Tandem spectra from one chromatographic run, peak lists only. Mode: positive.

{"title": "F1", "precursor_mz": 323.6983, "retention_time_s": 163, "productMz": [317.1716, 316.1648, 298.1555, 246.1354, 245.1278, 219.1496, 219.1237, 218.1494, 217.1328, 206.1232, 201.1237, 200.1363, 195.1090, 191.1190, 185.1271, 185.0980, 178.0898, 173.0961, 169.0958, 166.0947, 157.1295, 147.1134, 138.0915, 136.0804, 130.0832, 129.1023, 120.0810, 112.0220], "ab": [15, 20, 8, 8, 56, 16, 8, 80, 100, 8, 16, 12, 10, 12, 25, 16, 9, 8, 29, 7, 13, 40, 10, 10, 29, 35, 39, 8]}

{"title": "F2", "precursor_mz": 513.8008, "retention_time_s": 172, "productMz": [393.2265, 325.2170, 281.1554, 272.1599, 271.1762, 255.1508, 254.1516, 254.1005, 240.1354, 229.1536, 228.1349, 214.1329, 213.0858, 212.1378, 211.1163, 187.1122, 185.1629, 183.1526, 173.1255, 172.1114, 171.1135, 169.1337, 155.1161, 143.1173, 136.0793, 132.1029, 129.1031, 120.0815], "ab": [25, 67, 22, 59, 25, 50, 100, 24, 25, 36, 42, 29, 26, 49, 26, 25, 27, 30, 45, 33, 60, 63, 45, 22, 26, 29, 36, 26]}

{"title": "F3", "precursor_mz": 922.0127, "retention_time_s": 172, "productMz": [922.0151, 856.2393, 849.2149, 819.5551, 790.0170, 737.2997, 718.4111, 697.2249, 687.6122, 679.1215, 677.9770, 644.6237, 565.2878, 560.7067, 539.2881, 484.6935, 484.2567, 483.2509, 379.1381, 372.1468, 353.1301, 331.1743, 329.1354, 301.0766, 280.0362, 226.0810, 162.0919, 155.0718], "ab": [100, 3, 3, 3, 3, 2, 3, 3, 2, 3, 3, 3, 3, 4, 3, 3, 4, 13, 5, 3, 4, 2, 5, 3, 3, 3, 3, 3]}

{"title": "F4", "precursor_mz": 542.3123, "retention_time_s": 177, "productMz": [461.2611, 460.2516, 428.2578, 410.2448, 400.2571, 393.2243, 382.2392, 329.1821, 312.1778, 311.1705, 297.1540, 296.1692, 254.1514, 240.1360, 229.1548, 228.1350, 225.1613, 212.1370, 199.1433, 197.1636, 197.1282, 173.1278, 171.1139, 169.1345, 159.0773, 143.1178, 141.0694, 129.1035], "ab": [9, 28, 13, 38, 12, 27, 21, 18, 11, 39, 21, 10, 14, 22, 10, 11, 9, 17, 9, 22, 14, 16, 68, 27, 8, 100, 9, 9]}

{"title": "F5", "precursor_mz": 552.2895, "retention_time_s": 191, "productMz": [530.3044, 529.2988, 511.2788, 476.2088, 432.2468, 383.1884, 377.1424, 344.1626, 326.1743, 320.1649, 319.1606, 301.1501, 269.1486, 263.1026, 262.1160, 235.1085, 234.1254, 217.0953, 215.1028, 214.1231, 211.1467, 204.1360, 187.1087, 186.1249, 183.1474, 169.0968, 143.1170, 120.0805], "ab": [31, 86, 17, 25, 23, 29, 28, 15, 17, 29, 100, 20, 16, 35, 54, 35, 15, 15, 68, 15, 21, 45, 83, 14, 15, 13, 18, 63]}

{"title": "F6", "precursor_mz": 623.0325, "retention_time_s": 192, "productMz": [623.0319, 559.0208, 558.0167, 541.0092, 540.0056, 478.9888, 477.9883, 475.9926, 457.9806, 455.9872, 415.9714, 413.9772, 411.9818, 395.9658, 393.9702, 391.9754, 373.9630, 353.9530, 351.9589, 331.9529, 329.9570, 291.9411, 290.9290, 289.9441, 287.9464, 269.9355, 247.9299, 204.9729], "ab": [88, 4, 37, 11, 100, 5, 47, 26, 8, 23, 16, 15, 5, 4, 28, 5, 4, 7, 12, 13, 5, 5, 5, 9, 5, 5, 4, 5]}

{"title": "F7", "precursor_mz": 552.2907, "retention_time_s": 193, "productMz": [530.2975, 529.2994, 432.2379, 431.1914, 416.2281, 377.1488, 362.1681, 355.1839, 326.1703, 320.1681, 319.1605, 301.1515, 263.0989, 262.1162, 235.1075, 234.1254, 215.1044, 213.1578, 204.1369, 188.1101, 187.1088, 186.1228, 183.1499, 175.0910, 169.0987, 129.1026, 120.0813, 110.0717], "ab": [34, 100, 25, 11, 11, 18, 12, 11, 20, 15, 68, 22, 11, 39, 57, 10, 56, 13, 55, 11, 33, 20, 13, 14, 27, 18, 39, 11]}

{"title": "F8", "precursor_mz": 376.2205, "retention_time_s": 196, "productMz": [294.1554, 264.1389, 263.1384, 241.0949, 239.1365, 235.1115, 229.1570, 225.1358, 225.0800, 217.1346, 212.0392, 211.1473, 211.1057, 204.1452, 194.1318, 185.0952, 184.0823, 184.0440, 183.1456, 176.1307, 159.0918, 159.0478, 156.0774, 148.0772, 147.0682, 130.0640, 129.1031, 120.0824], "ab": [7, 12, 100, 7, 6, 7, 8, 6, 6, 6, 6, 8, 6, 7, 6, 6, 9, 8, 13, 7, 15, 6, 11, 18, 6, 8, 7, 18]}

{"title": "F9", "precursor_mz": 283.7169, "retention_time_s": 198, "productMz": [255.1339, 235.0859, 229.1652, 228.1587, 227.1758, 226.1931, 222.8173, 222.1489, 221.1395, 210.1451, 209.1659, 182.0573, 175.1098, 160.0764, 159.0966, 138.0496, 133.1001, 132.1045, 130.0639, 127.0419, 121.0646, 120.0806, 115.0932, 114.0918, 113.1079, 106.0663, 96.0804, 95.0603], "ab": [4, 4, 7, 15, 32, 19, 4, 5, 4, 4, 56, 4, 4, 4, 5, 6, 5, 4, 29, 5, 5, 9, 13, 100, 5, 5, 7, 4]}

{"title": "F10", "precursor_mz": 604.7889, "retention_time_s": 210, "productMz": [592.2339, 513.2167, 512.2103, 495.1817, 440.2191, 415.2298, 415.1967, 397.1794, 304.1568, 303.1521, 302.1483, 284.1281, 283.1375, 255.1172, 211.1435, 205.0945, 188.0683, 159.0910], "ab": [3, 6, 11, 7, 2, 3, 2, 4, 3, 17, 100, 3, 3, 2, 2, 14, 10, 2]}

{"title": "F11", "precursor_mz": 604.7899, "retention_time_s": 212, "productMz": [568.1660, 512.2092, 512.1447, 495.1796, 391.1361, 357.6667, 337.1996, 336.1437, 325.1873, 303.1514, 302.1500, 284.1182, 283.0645, 256.1414, 245.1267, 233.1102, 231.1151, 227.1709, 213.0852, 211.1349, 205.1012, 205.0687, 188.0678, 183.1507, 157.0964, 155.0834, 144.0825, 95.0631], "ab": [4, 10, 4, 7, 4, 4, 4, 4, 4, 20, 100, 5, 4, 4, 4, 4, 6, 4, 6, 5, 15, 4, 8, 4, 4, 7, 4, 4]}

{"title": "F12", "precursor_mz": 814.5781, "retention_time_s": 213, "productMz": [814.5787], "ab": [100]}

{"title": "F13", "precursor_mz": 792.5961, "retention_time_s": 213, "productMz": [792.5974, 776.5984, 775.5898, 774.5905, 679.5031, 662.5289, 661.5031, 644.0177, 567.4120, 566.4526, 565.4509, 548.4131, 539.9944, 454.3190, 453.3387, 452.3572, 436.3162, 435.3242, 341.2379, 339.2690, 323.2383, 322.2490, 229.1554, 228.1565, 227.1766, 226.1894, 209.1660, 114.0904], "ab": [100, 5, 10, 27, 5, 2, 7, 2, 3, 2, 3, 6, 2, 2, 2, 3, 3, 7, 2, 3, 4, 11, 3, 5, 3, 2, 8, 3]}

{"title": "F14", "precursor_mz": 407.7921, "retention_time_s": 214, "productMz": [407.7961, 351.6737, 351.2524, 342.2529, 341.2475, 332.9807, 299.1908, 292.7668, 284.1216, 282.1448, 280.1034, 263.1369, 229.1632, 228.1565, 227.1724, 226.2032, 226.1524, 212.1769, 209.1644, 207.0244, 193.1537, 183.1456, 124.1172, 120.0841, 115.0951, 114.0920, 97.0677, 96.0847], "ab": [5, 7, 8, 11, 9, 5, 5, 5, 11, 6, 5, 9, 7, 8, 9, 6, 6, 5, 16, 7, 5, 6, 6, 12, 12, 100, 5, 9]}

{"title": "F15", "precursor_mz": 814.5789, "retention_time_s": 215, "productMz": [814.5800, 795.5499, 793.5879, 713.9739, 553.0853, 445.0750, 415.7908, 302.1552, 279.1360, 255.1778, 240.1409, 229.1617], "ab": [100, 1, 1, 1, 1, 1, 1, 1, 1, 1, 1, 1]}

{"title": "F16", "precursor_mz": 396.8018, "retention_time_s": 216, "productMz": [377.1716, 371.0607, 348.1874, 342.2524, 341.2515, 341.0911, 339.2796, 323.2528, 323.2271, 322.2489, 321.2629, 283.1292, 245.1866, 229.1618, 228.1586, 227.1744, 226.1896, 215.1340, 211.1481, 209.1665, 194.1174, 156.1398, 130.0672, 115.0993, 114.0923, 113.1065, 105.0718, 96.0829], "ab": [4, 5, 4, 5, 14, 5, 9, 8, 5, 15, 7, 5, 5, 6, 33, 11, 13, 4, 5, 27, 5, 5, 4, 9, 100, 4, 6, 9]}

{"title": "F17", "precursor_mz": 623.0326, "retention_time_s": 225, "productMz": [623.0316, 559.0182, 558.0164, 541.0071, 540.0062, 478.9840, 477.9889, 475.9930, 457.9814, 455.9880, 415.9722, 413.9780, 395.9680, 393.9692, 391.9716, 373.9641, 371.9645, 353.9536, 351.9603, 333.9485, 331.9533, 329.9556, 291.9383, 290.9268, 289.9409, 287.9482, 247.9314, 125.9923], "ab": [93, 4, 37, 12, 100, 4, 39, 25, 7, 21, 17, 15, 4, 25, 5, 4, 4, 5, 8, 5, 13, 5, 4, 4, 7, 5, 4, 4]}

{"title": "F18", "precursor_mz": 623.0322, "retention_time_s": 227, "productMz": [623.0324, 559.0209, 558.0166, 541.0089, 540.0058, 478.9829, 477.9899, 475.9932, 457.9842, 455.9884, 415.9720, 413.9761, 395.9661, 393.9698, 391.9740, 353.9550, 352.9423, 351.9603, 333.9467, 331.9540, 329.9591, 291.9387, 290.9269, 289.9425, 287.9449, 274.9325, 269.9369, 125.9920], "ab": [91, 5, 36, 12, 100, 5, 45, 23, 6, 23, 17, 15, 6, 24, 4, 6, 4, 9, 4, 13, 4, 5, 4, 8, 4, 4, 5, 4]}

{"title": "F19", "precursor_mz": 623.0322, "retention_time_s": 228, "productMz": [623.0314, 559.0215, 558.0163, 541.0081, 540.0057, 478.9817, 477.9895, 475.9938, 457.9819, 455.9876, 416.9631, 415.9717, 413.9772, 395.9679, 393.9701, 391.9723, 373.9619, 353.9565, 352.9478, 351.9587, 333.9492, 331.9527, 329.9583, 291.9390, 290.9276, 289.9434, 287.9460, 269.9376], "ab": [86, 4, 32, 11, 100, 5, 40, 25, 6, 22, 4, 17, 18, 5, 21, 4, 4, 5, 4, 11, 4, 13, 4, 4, 6, 7, 4, 5]}

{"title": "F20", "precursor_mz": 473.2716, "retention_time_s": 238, "productMz": [473.2752, 471.2640, 471.1593, 470.2279, 416.1939, 402.1935, 384.2284, 360.0255, 356.2162, 353.2304, 329.2098, 320.0072, 313.0788, 311.2253, 308.9348, 300.1759, 298.0523, 270.1441, 217.2031, 203.0552, 195.1005, 163.0826, 161.1012, 147.0964, 143.0382, 122.0835, 110.0783], "ab": [100, 6, 5, 6, 5, 7, 8, 6, 16, 9, 7, 6, 16, 10, 6, 6, 5, 5, 6, 11, 6, 6, 5, 6, 7, 5, 5]}

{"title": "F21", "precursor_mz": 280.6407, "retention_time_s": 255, "productMz": [274.0960, 272.1494, 270.1015, 266.0948, 264.1469, 260.2233, 260.0758, 256.0844, 238.0783, 234.0285, 219.0343, 215.0347, 210.0269, 208.1123, 201.0058, 193.0180, 192.0171, 186.0071, 184.0230, 174.0065, 168.0203, 156.0360, 152.1082, 150.0083, 113.9855, 98.9760, 97.1039, 95.0858], "ab": [8, 7, 17, 8, 8, 7, 8, 16, 10, 18, 14, 13, 64, 7, 10, 7, 100, 7, 7, 69, 15, 8, 7, 11, 12, 7, 10, 12]}

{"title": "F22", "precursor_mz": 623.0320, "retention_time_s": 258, "productMz": [623.0321, 558.0173, 541.0099, 540.0066, 478.9852, 477.9886, 475.9933, 457.9835, 455.9863, 415.9725, 413.9761, 395.9628, 393.9700, 373.9618, 353.9558, 352.9437, 351.9591, 333.9500, 331.9541, 329.9562, 291.9382, 290.9231, 289.9439, 287.9484, 269.9362, 245.9385], "ab": [92, 35, 14, 100, 5, 40, 23, 5, 20, 15, 15, 5, 26, 5, 4, 4, 9, 4, 12, 4, 4, 4, 8, 7, 6, 4]}

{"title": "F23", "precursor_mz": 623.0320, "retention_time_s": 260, "productMz": [623.0323, 559.0150, 558.0161, 541.0076, 540.0055, 478.9913, 477.9888, 475.9930, 457.9818, 455.9872, 415.9732, 413.9766, 395.9650, 393.9688, 391.9739, 373.9611, 353.9539, 352.9453, 351.9585, 333.9489, 331.9539, 329.9561, 311.9477, 292.9224, 291.9396, 290.9287, 289.9430, 287.9469], "ab": [88, 5, 34, 12, 100, 5, 41, 24, 7, 22, 15, 13, 5, 23, 4, 4, 4, 4, 8, 4, 12, 5, 4, 4, 6, 4, 8, 6]}

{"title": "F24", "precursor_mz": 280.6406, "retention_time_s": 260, "productMz": [270.1327, 270.1023, 268.1564, 264.0396, 262.1482, 256.1205, 256.0855, 242.1031, 240.0373, 234.0272, 231.0868, 222.0285, 215.0292, 210.0296, 204.0162, 198.0413, 192.0186, 191.0348, 177.9999, 176.9989, 175.0094, 174.0057, 168.0207, 168.0049, 158.9941, 150.0074, 135.1130, 98.9786], "ab": [8, 6, 5, 5, 7, 5, 4, 6, 12, 6, 4, 16, 5, 39, 27, 5, 100, 4, 5, 6, 5, 36, 5, 5, 7, 6, 6, 7]}

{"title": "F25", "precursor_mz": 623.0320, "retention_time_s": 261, "productMz": [623.0320, 559.0188, 558.0173, 541.0085, 540.0065, 494.0026, 478.9803, 477.9891, 475.9955, 457.9805, 455.9866, 415.9729, 413.9772, 395.9652, 393.9689, 391.9760, 373.9657, 353.9517, 351.9592, 333.9480, 331.9536, 329.9580, 291.9374, 290.9280, 289.9441, 287.9476, 274.9328, 269.9383], "ab": [91, 4, 35, 11, 100, 4, 5, 38, 25, 7, 23, 16, 15, 5, 21, 3, 5, 4, 12, 4, 13, 4, 4, 4, 6, 5, 4, 4]}

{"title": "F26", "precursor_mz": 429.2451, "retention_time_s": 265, "productMz": [429.2480, 402.2213, 384.2463, 384.1994, 366.1927, 359.2360, 358.2243, 358.1908, 356.1913, 344.2101, 342.1765, 341.2079, 340.2107, 340.1764, 338.2043, 330.1923, 322.2068, 274.1620, 267.2046, 264.1443, 262.0525, 249.0853, 246.1076, 236.1277, 184.0817, 182.0923, 175.0323, 139.1181], "ab": [100, 9, 8, 16, 7, 7, 28, 11, 5, 5, 5, 6, 37, 8, 8, 6, 6, 6, 7, 5, 5, 5, 5, 6, 5, 5, 6, 6]}

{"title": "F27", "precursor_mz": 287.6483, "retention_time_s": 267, "productMz": [284.1173, 270.0999, 268.1525, 266.1118, 258.1360, 252.1278, 234.0312, 224.0662, 222.0292, 218.0376, 215.0342, 211.0346, 210.0299, 209.9902, 194.0187, 193.0254, 192.0166, 189.0078, 177.0188, 175.0085, 174.0084, 169.0252, 168.0143, 167.9855, 150.0050, 146.0908, 123.1149, 98.9704], "ab": [36, 16, 7, 5, 5, 6, 14, 6, 6, 12, 5, 5, 48, 7, 8, 9, 100, 5, 5, 6, 29, 6, 6, 7, 8, 4, 5, 6]}

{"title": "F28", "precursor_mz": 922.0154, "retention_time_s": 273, "productMz": [922.0152, 794.3733, 789.9916, 713.9487, 669.0961, 644.0144, 633.0560, 575.2806, 574.2986, 546.2772, 544.2705, 531.2669, 530.2711, 444.1091, 434.2790, 399.2209, 372.2760, 343.9377, 301.0762, 296.1619, 267.1216, 213.0353, 106.0464], "ab": [100, 3, 5, 3, 3, 5, 3, 5, 4, 3, 3, 6, 11, 4, 3, 3, 3, 4, 3, 3, 3, 3, 4]}

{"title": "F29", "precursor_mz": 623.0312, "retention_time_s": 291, "productMz": [623.0326, 559.0222, 558.0166, 541.0074, 540.0048, 478.9897, 477.9895, 475.9923, 457.9828, 455.9865, 415.9727, 413.9768, 395.9665, 393.9698, 391.9764, 373.9631, 353.9547, 351.9608, 333.9508, 331.9532, 329.9587, 311.9471, 309.9512, 291.9371, 290.9276, 289.9434, 287.9461, 269.9379], "ab": [85, 4, 35, 12, 100, 6, 41, 26, 7, 23, 13, 16, 5, 28, 4, 4, 5, 9, 4, 12, 4, 4, 5, 6, 4, 7, 5, 5]}

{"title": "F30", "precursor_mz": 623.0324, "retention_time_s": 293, "productMz": [623.0321, 559.0179, 558.0176, 541.0081, 540.0065, 478.9922, 477.9897, 475.9931, 457.9835, 455.9872, 415.9717, 413.9767, 411.9796, 395.9627, 393.9695, 391.9730, 373.9654, 353.9537, 351.9580, 331.9524, 329.9565, 291.9364, 290.9265, 289.9425, 287.9486, 269.9360, 204.9719, 125.9914], "ab": [96, 6, 38, 12, 100, 5, 41, 25, 9, 19, 15, 17, 4, 4, 25, 6, 4, 6, 8, 11, 4, 5, 6, 8, 4, 5, 4, 4]}

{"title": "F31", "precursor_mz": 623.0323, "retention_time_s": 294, "productMz": [623.0308, 559.0218, 558.0161, 541.0063, 540.0054, 478.9897, 477.9884, 475.9928, 457.9807, 455.9890, 415.9725, 413.9773, 395.9638, 393.9713, 373.9649, 353.9554, 351.9595, 333.9489, 331.9532, 329.9556, 309.9501, 291.9375, 290.9269, 289.9429, 287.9472, 269.9373, 204.9732, 125.9919], "ab": [87, 4, 35, 14, 100, 6, 45, 27, 7, 26, 15, 18, 5, 25, 4, 5, 11, 4, 12, 5, 4, 5, 4, 7, 5, 5, 4, 5]}

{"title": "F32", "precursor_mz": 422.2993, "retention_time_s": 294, "productMz": [422.2995, 404.2864, 360.3068, 330.1685, 327.1491, 321.2464, 304.2478, 303.2433, 303.1704, 277.0899, 275.2443, 267.1396, 250.1572, 248.0405, 205.0368, 192.9314, 188.9540, 188.9149, 151.1287, 141.1365, 102.0598], "ab": [17, 10, 9, 5, 4, 16, 13, 100, 5, 5, 7, 4, 4, 5, 4, 5, 5, 4, 4, 5, 7]}

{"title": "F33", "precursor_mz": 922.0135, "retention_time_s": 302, "productMz": [922.0117, 789.9930, 773.8818, 677.9886, 622.0496, 583.9716, 510.1007, 503.1481, 486.9606, 467.9490, 412.1659, 359.8208, 333.1118, 207.1220, 175.0310, 158.1003], "ab": [100, 9, 3, 4, 3, 3, 3, 3, 4, 3, 3, 3, 3, 3, 3, 4]}

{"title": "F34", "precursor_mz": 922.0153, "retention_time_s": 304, "productMz": [922.0107, 789.9919, 623.0956, 622.0101, 498.9825], "ab": [100, 9, 4, 4, 4]}

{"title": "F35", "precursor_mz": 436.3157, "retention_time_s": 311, "productMz": [436.3145, 392.2909, 392.0197, 391.1703, 374.3120, 373.0775, 355.0284, 344.8631, 336.2824, 335.2643, 318.2609, 317.2570, 316.2783, 289.2652, 284.9299, 255.1172, 245.1411, 231.0413, 197.9747, 192.9493, 148.1173, 110.0419, 102.0539, 98.9885], "ab": [17, 5, 4, 4, 14, 4, 4, 4, 4, 14, 22, 100, 3, 7, 4, 5, 4, 5, 4, 5, 4, 4, 13, 4]}

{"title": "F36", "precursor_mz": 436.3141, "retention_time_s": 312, "productMz": [436.3156, 394.2819, 392.2989, 379.1757, 374.3104, 374.2383, 356.2808, 352.2009, 350.2017, 348.9108, 335.2713, 330.2884, 319.1772, 318.2619, 317.2572, 290.2651, 289.2750, 261.1084, 240.9174, 234.0602, 177.0838, 151.1928, 139.9806, 115.9632, 114.0347, 102.0294], "ab": [13, 4, 4, 5, 17, 4, 4, 5, 6, 4, 15, 5, 4, 22, 100, 6, 4, 4, 5, 4, 4, 6, 5, 5, 6, 4]}

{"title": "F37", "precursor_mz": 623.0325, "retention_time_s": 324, "productMz": [623.0319, 559.0172, 558.0170, 541.0076, 540.0055, 478.9882, 477.9897, 475.9928, 457.9815, 455.9861, 415.9717, 413.9760, 395.9672, 393.9704, 391.9752, 373.9625, 353.9546, 351.9586, 349.9657, 331.9534, 329.9610, 311.9496, 291.9380, 290.9311, 289.9430, 287.9468, 274.9330, 269.9378], "ab": [88, 4, 36, 12, 100, 5, 39, 23, 8, 23, 15, 17, 4, 24, 3, 4, 4, 8, 3, 14, 4, 4, 6, 3, 6, 4, 4, 5]}

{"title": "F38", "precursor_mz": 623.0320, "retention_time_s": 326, "productMz": [623.0320, 559.0174, 558.0160, 541.0093, 540.0057, 478.9790, 477.9882, 475.9940, 457.9835, 455.9875, 415.9730, 413.9770, 395.9658, 393.9704, 373.9609, 353.9575, 352.9424, 351.9583, 333.9462, 331.9534, 329.9585, 291.9396, 290.9255, 289.9409, 287.9485, 269.9360, 245.9377, 125.9938], "ab": [87, 4, 33, 12, 100, 5, 39, 23, 6, 20, 15, 14, 5, 25, 5, 4, 4, 9, 5, 15, 4, 5, 5, 7, 5, 6, 4, 5]}

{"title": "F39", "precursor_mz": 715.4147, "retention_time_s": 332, "productMz": [715.4141, 576.3118, 523.7662, 435.2304, 384.2796, 366.2613, 356.2798, 330.1605, 327.1654, 309.1523, 282.1519, 254.2482, 249.1545, 244.1367, 237.2169, 231.0943, 230.1118, 228.1254, 226.1179, 213.0939, 203.1057, 201.1210, 199.1073, 198.1185, 187.1417, 130.0471, 115.0857, 102.0578], "ab": [6, 7, 10, 6, 30, 9, 16, 10, 9, 9, 7, 8, 7, 9, 9, 15, 8, 9, 100, 10, 7, 8, 6, 16, 15, 8, 37, 36]}

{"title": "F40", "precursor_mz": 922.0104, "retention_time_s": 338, "productMz": [922.0098, 791.0027, 790.0067, 697.7470, 627.0089, 527.2334, 356.0707, 314.8302, 307.1409, 245.0720, 210.0854, 132.0692], "ab": [100, 8, 5, 4, 4, 5, 5, 4, 4, 4, 5, 5]}

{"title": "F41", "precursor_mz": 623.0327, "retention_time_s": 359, "productMz": [623.0325, 559.0206, 558.0163, 541.0120, 540.0062, 494.0055, 478.9864, 477.9893, 475.9933, 457.9885, 455.9886, 415.9731, 413.9752, 395.9665, 393.9699, 373.9647, 353.9555, 352.9491, 351.9594, 331.9535, 329.9582, 291.9393, 289.9441, 287.9475, 274.9329, 269.9341, 204.9753, 125.9925], "ab": [80, 6, 33, 11, 100, 4, 4, 39, 24, 5, 21, 15, 16, 4, 24, 5, 6, 4, 9, 13, 4, 5, 7, 5, 4, 6, 5, 4]}

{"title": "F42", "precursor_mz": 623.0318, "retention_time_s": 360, "productMz": [623.0328, 559.0209, 558.0174, 541.0081, 540.0066, 478.9882, 477.9885, 475.9929, 457.9849, 455.9887, 415.9717, 413.9772, 395.9639, 393.9692, 353.9563, 352.9433, 351.9619, 333.9481, 331.9519, 329.9563, 309.9493, 291.9380, 290.9278, 289.9429, 287.9478, 269.9369, 204.9725, 125.9924], "ab": [95, 4, 38, 12, 100, 7, 40, 27, 7, 26, 16, 17, 6, 27, 5, 5, 8, 4, 15, 5, 4, 5, 5, 8, 4, 6, 5, 5]}

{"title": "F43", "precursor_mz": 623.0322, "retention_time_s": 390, "productMz": [623.0321, 559.0148, 558.0170, 541.0056, 540.0051, 478.9897, 477.9882, 475.9930, 457.9760, 455.9852, 415.9723, 413.9762, 395.9651, 393.9701, 373.9639, 353.9554, 352.9459, 351.9602, 331.9537, 329.9552, 291.9366, 290.9291, 289.9438, 287.9478, 269.9359, 247.9331, 125.9915], "ab": [98, 4, 32, 12, 100, 5, 45, 26, 6, 22, 11, 14, 6, 21, 4, 6, 4, 10, 13, 5, 6, 4, 7, 5, 4, 5, 5]}

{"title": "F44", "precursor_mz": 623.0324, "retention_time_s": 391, "productMz": [623.0321, 559.0194, 558.0150, 541.0127, 540.0051, 478.9850, 477.9878, 475.9920, 457.9804, 455.9878, 415.9714, 413.9781, 411.9789, 395.9636, 393.9697, 373.9623, 353.9551, 352.9443, 351.9579, 333.9470, 331.9528, 329.9572, 309.9491, 291.9402, 290.9285, 289.9440, 269.9364, 204.9725], "ab": [84, 5, 32, 10, 100, 4, 40, 22, 6, 22, 19, 16, 4, 4, 22, 3, 6, 5, 10, 4, 12, 4, 3, 6, 4, 7, 4, 4]}

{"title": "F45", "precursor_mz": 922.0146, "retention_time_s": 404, "productMz": [922.0049, 827.0638, 790.0110, 724.9695, 369.1828, 301.2062, 196.2336, 138.0556], "ab": [100, 5, 10, 5, 5, 6, 5, 5]}

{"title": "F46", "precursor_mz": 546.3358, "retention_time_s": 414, "productMz": [509.2043, 487.3026, 483.1727, 432.2362, 431.2370, 394.0031, 377.1748, 376.1768, 375.2200, 375.1713, 375.1305, 361.1148, 338.1281, 320.1128, 319.1736, 319.1092, 318.9202, 285.2445, 263.0455, 240.0872, 221.0163, 133.9682], "ab": [6, 10, 5, 13, 25, 5, 6, 23, 5, 100, 7, 6, 5, 9, 5, 47, 5, 7, 9, 5, 5, 5]}

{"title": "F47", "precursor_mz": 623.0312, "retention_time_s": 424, "productMz": [623.0313, 558.0172, 541.0084, 540.0054, 477.9875, 475.9947, 457.9830, 455.9891, 415.9725, 414.9716, 413.9741, 393.9693, 391.9758, 373.9628, 353.9545, 352.9431, 351.9587, 333.9465, 331.9544, 329.9552, 311.9449, 291.9366, 290.9293, 289.9397, 287.9474, 274.9284, 269.9357, 125.9935], "ab": [85, 32, 12, 100, 40, 26, 7, 23, 17, 4, 14, 26, 4, 4, 8, 4, 10, 5, 11, 5, 4, 6, 5, 7, 5, 4, 7, 5]}

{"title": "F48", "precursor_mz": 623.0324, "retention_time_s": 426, "productMz": [623.0320, 559.0227, 558.0166, 541.0087, 540.0071, 478.9912, 477.9868, 475.9953, 457.9818, 455.9867, 416.9603, 415.9726, 413.9765, 395.9651, 393.9701, 373.9628, 353.9572, 351.9608, 333.9490, 331.9537, 329.9583, 311.9482, 291.9394, 290.9266, 289.9438, 287.9445, 269.9388, 125.9924], "ab": [83, 4, 36, 13, 100, 7, 40, 30, 6, 21, 4, 14, 18, 4, 24, 4, 4, 10, 5, 15, 6, 4, 5, 5, 9, 3, 4, 5]}

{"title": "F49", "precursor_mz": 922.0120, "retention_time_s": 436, "productMz": [922.0093, 789.9935, 591.4160, 588.5432, 554.9759, 476.4069, 421.1394, 353.2698, 265.2469, 264.8546, 260.8175, 258.8185, 227.9858, 222.8873, 203.1016, 200.8608, 198.8596, 124.0463], "ab": [100, 10, 5, 8, 6, 6, 9, 9, 6, 9, 5, 8, 6, 11, 6, 5, 13, 7]}

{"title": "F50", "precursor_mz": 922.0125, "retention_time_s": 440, "productMz": [922.0110, 497.2122, 453.9329, 405.1490, 365.0607, 354.2676, 353.2705, 352.8488, 262.8638, 256.8145, 241.0973, 235.0208, 230.0879, 204.0546, 200.9840, 167.1105, 125.1319], "ab": [100, 5, 6, 5, 6, 7, 15, 6, 5, 7, 5, 5, 5, 6, 5, 5, 6]}

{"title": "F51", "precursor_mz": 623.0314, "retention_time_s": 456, "productMz": [623.0323, 559.0168, 558.0138, 541.0081, 540.0067, 478.9900, 477.9884, 475.9919, 457.9864, 455.9859, 415.9721, 413.9724, 411.9780, 395.9685, 393.9701, 391.9767, 353.9553, 351.9610, 333.9480, 331.9523, 329.9580, 311.9431, 309.9494, 291.9385, 290.9262, 289.9415, 287.9461, 247.9326], "ab": [98, 5, 33, 11, 100, 5, 44, 27, 9, 24, 12, 17, 4, 5, 24, 4, 9, 8, 4, 12, 5, 5, 5, 6, 5, 8, 6, 4]}

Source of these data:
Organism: Bacillus subtilis
Acquired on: maXis
Sample: strain: EA-CB0015; genotype: morphotype T
Title: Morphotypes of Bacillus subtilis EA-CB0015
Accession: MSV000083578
